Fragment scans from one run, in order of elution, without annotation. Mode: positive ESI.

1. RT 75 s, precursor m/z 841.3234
picco 841.3248 int. 100, picco 533.2059 int. 22, picco 763.3460 int. 16, picco 253.1324 int. 5

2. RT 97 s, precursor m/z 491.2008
picco 160.0422 int. 100, picco 176.0704 int. 22, picco 162.0760 int. 22, picco 217.0636 int. 20, picco 491.2015 int. 18,
picco 114.0364 int. 16, picco 289.1399 int. 13, picco 271.1277 int. 9, picco 144.0646 int. 8, picco 193.0959 int. 4

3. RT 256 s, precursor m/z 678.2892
picco 147.0912 int. 100, picco 678.2905 int. 78, picco 359.0999 int. 20, picco 456.7269 int. 5

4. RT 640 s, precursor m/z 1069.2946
picco 120.0806 int. 100, picco 216.0979 int. 94, picco 312.1181 int. 88, picco 201.1228 int. 76, picco 173.1280 int. 72,
picco 86.0958 int. 69, picco 72.0798 int. 48

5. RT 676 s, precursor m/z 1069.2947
picco 184.0739 int. 100, picco 120.0805 int. 82, picco 216.0977 int. 77, picco 86.0962 int. 49, picco 312.1176 int. 48,
picco 241.0823 int. 43, picco 72.0802 int. 32, picco 173.1278 int. 32, picco 441.1614 int. 28

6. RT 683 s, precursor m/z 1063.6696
picco 184.0729 int. 100, picco 1063.6735 int. 84, picco 104.1065 int. 79, picco 544.3400 int. 55, picco 520.3400 int. 55

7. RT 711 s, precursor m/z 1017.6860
picco 184.0734 int. 100, picco 1017.6900 int. 34, picco 496.3416 int. 21, picco 104.1069 int. 19, picco 522.3574 int. 7,
picco 1014.6611 int. 3, picco 459.2504 int. 2

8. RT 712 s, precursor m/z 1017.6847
picco 184.0730 int. 100, picco 1017.6873 int. 32, picco 496.3403 int. 19, picco 104.1068 int. 16, picco 522.3567 int. 7

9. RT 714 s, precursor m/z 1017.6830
picco 184.0728 int. 100, picco 1017.6876 int. 34, picco 104.1066 int. 19, picco 496.3392 int. 19, picco 522.3555 int. 7,
picco 1014.6578 int. 3

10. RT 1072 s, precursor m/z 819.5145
picco 429.2399 int. 100, picco 184.0728 int. 98, picco 86.0964 int. 5

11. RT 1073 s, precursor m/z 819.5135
picco 429.2384 int. 100, picco 184.0724 int. 95, picco 86.0957 int. 4, picco 817.5867 int. 4

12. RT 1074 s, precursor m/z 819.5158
picco 429.2388 int. 100, picco 184.0723 int. 95, picco 86.0956 int. 4, picco 817.5858 int. 4

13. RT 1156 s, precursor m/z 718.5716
picco 184.0716 int. 100, picco 718.5662 int. 14, picco 86.0949 int. 5

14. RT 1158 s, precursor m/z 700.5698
picco 184.0717 int. 100, picco 264.2665 int. 12, picco 185.0749 int. 5, picco 86.0955 int. 4, picco 124.9987 int. 3,
picco 682.5561 int. 2

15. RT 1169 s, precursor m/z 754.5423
picco 184.0719 int. 100, picco 86.0954 int. 13, picco 754.5350 int. 13, picco 725.5512 int. 5

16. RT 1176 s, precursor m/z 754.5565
picco 184.0715 int. 100, picco 725.5515 int. 10, picco 666.4778 int. 4

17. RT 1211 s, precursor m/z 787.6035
picco 184.0720 int. 100, picco 787.5994 int. 10, picco 86.0954 int. 4, picco 124.9986 int. 3

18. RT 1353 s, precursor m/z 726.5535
picco 685.4328 int. 100, picco 184.0719 int. 42, picco 542.4891 int. 27, picco 86.0957 int. 17, picco 361.2716 int. 16,
picco 81.0696 int. 4, picco 95.0842 int. 3

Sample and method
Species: Mus musculus
Acquired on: impact II
Study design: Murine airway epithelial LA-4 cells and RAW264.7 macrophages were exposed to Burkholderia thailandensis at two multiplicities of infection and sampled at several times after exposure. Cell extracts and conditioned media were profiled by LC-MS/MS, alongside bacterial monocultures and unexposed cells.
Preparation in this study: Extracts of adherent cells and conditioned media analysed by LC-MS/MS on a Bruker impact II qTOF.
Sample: time: 24 h post exposure; material: cells; treatment: unexposed control; strain: LA-4
Title: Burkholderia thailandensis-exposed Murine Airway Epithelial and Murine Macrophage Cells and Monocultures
